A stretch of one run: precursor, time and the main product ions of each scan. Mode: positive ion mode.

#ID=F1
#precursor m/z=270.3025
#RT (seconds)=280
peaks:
mz[270.301]=999
mz[186.202]=294
mz[187.205]=34
mz[102.100]=29
mz[184.184]=27
END

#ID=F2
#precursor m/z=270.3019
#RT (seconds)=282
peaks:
mz[270.301]=999
mz[186.202]=361
mz[187.206]=48
mz[184.188]=40
mz[102.100]=30
mz[194.930]=17
mz[105.040]=13
mz[158.168]=13
mz[188.900]=13
mz[184.990]=12
END

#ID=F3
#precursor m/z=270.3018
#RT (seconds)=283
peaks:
mz[270.302]=999
mz[186.202]=274
mz[187.206]=47
mz[184.187]=37
mz[84.928]=31
mz[130.976]=28
mz[136.902]=25
mz[206.910]=22
mz[118.895]=17
mz[132.905]=17
mz[100.087]=16
mz[214.900]=16
mz[230.122]=16
mz[137.947]=16
mz[160.904]=15
mz[175.945]=15
mz[158.171]=15
END

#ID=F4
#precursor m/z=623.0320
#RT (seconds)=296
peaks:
mz[623.032]=999
mz[540.004]=933
mz[477.986]=335
mz[558.015]=300
mz[475.990]=204
mz[393.963]=197
mz[455.983]=154
mz[413.971]=123
mz[415.966]=111
mz[541.007]=104
mz[331.943]=91
mz[351.951]=83
mz[289.931]=64
mz[290.917]=51
mz[457.979]=50
mz[353.944]=40
mz[559.018]=40
END

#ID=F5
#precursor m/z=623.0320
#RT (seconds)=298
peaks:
mz[623.032]=999
mz[540.004]=892
mz[477.986]=352
mz[558.015]=273
mz[475.988]=187
mz[455.984]=181
mz[393.964]=177
mz[413.971]=139
mz[331.944]=111
mz[415.964]=99
mz[541.008]=94
mz[351.952]=76
mz[289.931]=70
mz[457.979]=52
mz[269.921]=47
mz[353.946]=37
mz[395.959]=36
END

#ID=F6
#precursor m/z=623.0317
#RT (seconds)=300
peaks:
mz[623.031]=999
mz[540.004]=866
mz[477.984]=313
mz[558.016]=283
mz[393.962]=197
mz[475.989]=190
mz[455.982]=174
mz[415.965]=121
mz[413.972]=120
mz[541.007]=103
mz[331.944]=101
mz[351.951]=93
mz[457.976]=61
mz[353.947]=52
mz[289.930]=49
mz[269.922]=45
mz[395.959]=45
mz[478.985]=43
mz[373.952]=40
mz[329.949]=37
mz[333.941]=36
END

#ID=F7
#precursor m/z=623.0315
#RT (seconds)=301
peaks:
mz[623.031]=999
mz[540.004]=834
mz[477.985]=341
mz[558.015]=280
mz[393.964]=193
mz[475.989]=193
mz[455.982]=176
mz[413.971]=127
mz[415.965]=106
mz[331.943]=103
mz[541.006]=89
mz[351.950]=72
mz[457.980]=64
mz[289.931]=58
mz[290.915]=46
mz[291.927]=39
END

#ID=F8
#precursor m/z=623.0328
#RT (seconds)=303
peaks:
mz[623.031]=999
mz[540.004]=873
mz[477.985]=321
mz[558.014]=291
mz[475.990]=178
mz[393.963]=162
mz[455.982]=128
mz[415.967]=126
mz[331.944]=95
mz[413.970]=92
mz[351.950]=86
mz[541.006]=82
mz[289.931]=53
mz[478.985]=47
mz[353.945]=39
mz[395.959]=38
mz[559.019]=36
mz[290.914]=35
END

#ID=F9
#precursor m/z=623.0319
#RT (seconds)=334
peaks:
mz[623.032]=999
mz[540.004]=787
mz[477.985]=273
mz[558.016]=266
mz[393.963]=164
mz[455.983]=141
mz[475.989]=137
mz[541.006]=96
mz[413.970]=94
mz[415.965]=93
mz[331.944]=75
mz[351.950]=62
mz[457.979]=60
mz[353.947]=40
mz[289.930]=40
END

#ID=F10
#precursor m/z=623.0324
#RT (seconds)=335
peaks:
mz[623.032]=999
mz[540.004]=799
mz[477.986]=323
mz[558.014]=288
mz[455.983]=193
mz[393.964]=166
mz[475.989]=158
mz[413.971]=134
mz[415.968]=112
mz[331.943]=109
mz[541.004]=100
mz[351.952]=72
mz[457.978]=48
mz[289.931]=46
mz[353.945]=45
mz[269.923]=45
mz[373.956]=42
mz[125.965]=39
mz[291.926]=37
mz[395.960]=36
mz[329.948]=36
END

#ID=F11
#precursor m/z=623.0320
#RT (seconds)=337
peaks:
mz[623.032]=999
mz[540.004]=934
mz[477.984]=346
mz[558.016]=290
mz[393.964]=211
mz[475.990]=175
mz[455.982]=167
mz[541.008]=121
mz[415.967]=118
mz[413.969]=114
mz[331.944]=95
mz[351.952]=61
mz[353.947]=59
mz[289.931]=58
mz[457.979]=52
mz[287.934]=43
mz[125.966]=42
mz[395.961]=41
mz[290.915]=39
END

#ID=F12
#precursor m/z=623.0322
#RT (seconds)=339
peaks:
mz[623.032]=999
mz[540.004]=770
mz[477.986]=320
mz[558.014]=283
mz[393.964]=180
mz[475.989]=170
mz[455.983]=152
mz[415.967]=113
mz[413.970]=110
mz[541.006]=104
mz[331.943]=86
mz[351.949]=72
mz[289.931]=58
mz[457.978]=46
mz[269.924]=43
mz[291.926]=38
mz[395.958]=37
mz[287.934]=37
END

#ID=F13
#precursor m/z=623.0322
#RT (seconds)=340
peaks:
mz[623.031]=999
mz[540.004]=869
mz[477.985]=301
mz[558.016]=260
mz[393.962]=201
mz[475.990]=188
mz[455.983]=166
mz[413.970]=113
mz[415.966]=112
mz[541.006]=107
mz[331.944]=101
mz[351.952]=59
mz[289.931]=55
mz[457.975]=46
mz[290.914]=39
mz[373.959]=38
mz[478.986]=37
END

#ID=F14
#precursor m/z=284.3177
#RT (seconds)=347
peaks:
mz[284.318]=999
mz[84.929]=104
mz[130.977]=100
mz[91.026]=77
mz[134.900]=56
mz[166.998]=52
END

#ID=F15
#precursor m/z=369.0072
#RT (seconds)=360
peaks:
mz[324.310]=999
mz[183.048]=573
mz[73.014]=426
mz[283.079]=355
END

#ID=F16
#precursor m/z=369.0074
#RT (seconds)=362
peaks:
mz[324.317]=999
mz[214.905]=678
mz[366.981]=642
mz[283.250]=624
mz[149.079]=588
mz[186.922]=588
END

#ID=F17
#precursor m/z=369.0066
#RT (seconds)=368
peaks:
mz[324.318]=999
mz[224.927]=876
mz[250.960]=573
mz[124.062]=557
mz[98.949]=540
END

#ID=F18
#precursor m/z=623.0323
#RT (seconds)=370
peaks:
mz[623.032]=999
mz[540.004]=957
mz[477.985]=414
mz[558.015]=306
mz[393.963]=239
mz[475.990]=233
mz[455.982]=181
mz[413.971]=138
mz[415.966]=131
mz[541.007]=110
mz[331.944]=105
mz[351.951]=89
mz[289.931]=61
mz[333.939]=56
mz[457.978]=52
mz[353.948]=48
mz[269.924]=47
mz[125.966]=43
mz[329.946]=43
mz[290.916]=39
mz[478.981]=39
END

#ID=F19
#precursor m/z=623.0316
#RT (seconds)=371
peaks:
mz[623.032]=999
mz[540.004]=847
mz[558.015]=324
mz[477.985]=312
mz[393.963]=212
mz[455.983]=203
mz[475.990]=171
mz[415.966]=121
mz[413.972]=117
mz[331.942]=99
mz[541.005]=75
mz[351.950]=73
mz[353.945]=59
mz[457.980]=58
mz[289.931]=48
mz[269.925]=44
mz[291.926]=43
mz[311.936]=41
mz[333.939]=41
mz[559.020]=37
END

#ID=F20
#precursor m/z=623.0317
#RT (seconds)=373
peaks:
mz[623.031]=999
mz[540.004]=873
mz[477.985]=347
mz[558.014]=268
mz[393.962]=199
mz[475.989]=183
mz[455.981]=163
mz[415.966]=123
mz[413.970]=106
mz[331.945]=98
mz[541.006]=98
mz[351.952]=88
mz[457.980]=63
mz[289.931]=58
mz[478.984]=43
mz[290.916]=38
mz[329.947]=38
mz[353.948]=36
END

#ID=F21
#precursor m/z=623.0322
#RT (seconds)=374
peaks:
mz[623.031]=999
mz[540.004]=903
mz[477.986]=320
mz[558.014]=281
mz[475.988]=203
mz[393.964]=177
mz[455.982]=173
mz[415.966]=129
mz[413.972]=122
mz[541.008]=115
mz[331.942]=106
mz[351.951]=78
mz[289.930]=64
mz[457.975]=45
mz[291.927]=45
mz[559.019]=39
mz[373.954]=38
mz[269.923]=37
END

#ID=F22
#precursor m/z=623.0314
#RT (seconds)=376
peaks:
mz[623.033]=999
mz[540.003]=852
mz[477.985]=324
mz[558.016]=315
mz[475.990]=203
mz[393.964]=191
mz[455.983]=159
mz[415.965]=130
mz[413.969]=127
mz[541.005]=105
mz[331.943]=98
mz[351.951]=66
mz[289.931]=52
mz[457.978]=47
mz[269.923]=42
mz[290.915]=40
END

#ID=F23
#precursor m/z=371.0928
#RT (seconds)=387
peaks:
mz[368.417]=999
mz[369.421]=276
mz[284.997]=112
mz[100.944]=88
mz[266.981]=84
mz[355.945]=71
mz[271.917]=61
mz[208.026]=53
END

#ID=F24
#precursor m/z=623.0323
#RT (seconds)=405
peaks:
mz[623.032]=999
mz[540.004]=808
mz[477.985]=318
mz[558.015]=253
mz[393.964]=163
mz[475.989]=154
mz[455.982]=146
mz[415.967]=114
mz[541.007]=108
mz[331.943]=90
mz[413.970]=85
mz[351.950]=69
mz[457.978]=58
mz[289.930]=51
mz[269.924]=47
mz[478.984]=45
mz[395.961]=38
END

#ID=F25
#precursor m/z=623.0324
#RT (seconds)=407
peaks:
mz[623.031]=999
mz[540.004]=854
mz[477.985]=318
mz[558.015]=248
mz[393.963]=177
mz[455.983]=175
mz[475.989]=173
mz[413.969]=116
mz[415.966]=105
mz[331.945]=85
mz[541.007]=80
mz[351.950]=76
mz[289.931]=55
mz[457.978]=49
END

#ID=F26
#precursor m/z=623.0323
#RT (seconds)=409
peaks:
mz[623.032]=999
mz[540.004]=816
mz[477.985]=337
mz[558.016]=307
mz[393.963]=205
mz[475.990]=186
mz[455.983]=168
mz[413.970]=126
mz[415.965]=115
mz[331.943]=109
mz[541.007]=97
mz[457.980]=70
mz[351.950]=65
mz[289.931]=57
mz[373.955]=39
mz[125.966]=37
END

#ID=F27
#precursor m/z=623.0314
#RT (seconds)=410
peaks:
mz[623.031]=999
mz[540.005]=881
mz[477.985]=364
mz[558.015]=295
mz[475.990]=180
mz[393.964]=175
mz[455.983]=164
mz[415.966]=152
mz[413.970]=141
mz[331.943]=114
mz[541.006]=103
mz[351.950]=77
mz[289.931]=58
mz[457.978]=49
mz[290.915]=46
mz[333.939]=44
mz[269.924]=44
mz[353.946]=44
mz[125.966]=43
mz[395.959]=43
mz[478.987]=40
mz[291.926]=38
END

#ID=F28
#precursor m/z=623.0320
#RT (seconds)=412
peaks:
mz[623.032]=999
mz[540.004]=842
mz[477.985]=295
mz[558.016]=270
mz[393.963]=167
mz[475.989]=163
mz[455.982]=143
mz[415.965]=114
mz[413.970]=103
mz[541.005]=100
mz[331.943]=92
mz[457.977]=45
mz[289.930]=44
mz[559.021]=44
mz[351.952]=44
mz[287.933]=40
mz[411.977]=38
mz[373.957]=37
END

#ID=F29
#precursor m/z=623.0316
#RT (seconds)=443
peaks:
mz[623.031]=999
mz[540.003]=981
mz[477.985]=365
mz[558.016]=309
mz[393.962]=238
mz[475.990]=222
mz[455.982]=163
mz[413.971]=152
mz[331.944]=134
mz[415.966]=118
mz[541.006]=112
mz[351.949]=83
mz[289.931]=58
mz[457.976]=52
mz[125.966]=48
mz[478.975]=47
mz[269.923]=46
mz[311.936]=42
mz[287.934]=41
mz[353.946]=41
END

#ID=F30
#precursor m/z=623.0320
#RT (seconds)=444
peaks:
mz[623.031]=999
mz[540.004]=914
mz[477.984]=305
mz[558.016]=281
mz[475.989]=188
mz[393.964]=159
mz[455.984]=145
mz[415.967]=110
mz[413.969]=108
mz[541.005]=98
mz[331.944]=96
mz[351.949]=80
mz[457.979]=62
mz[289.932]=45
mz[291.928]=41
mz[269.923]=38
END

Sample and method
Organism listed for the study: Rivulariaceae
Acquired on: maXis
Preparation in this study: Cyanobacteria extracts and SPE fractions; UltiMate 3000 UPLC, Kinetex 1.7 um C18 column (50x2.1 mm), maXis Impact HD Q-TOF, ESI.
Method: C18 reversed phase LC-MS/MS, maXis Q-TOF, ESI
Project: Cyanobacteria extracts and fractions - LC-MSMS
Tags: Rivulariaceae, Cyanobacteria
MassIVE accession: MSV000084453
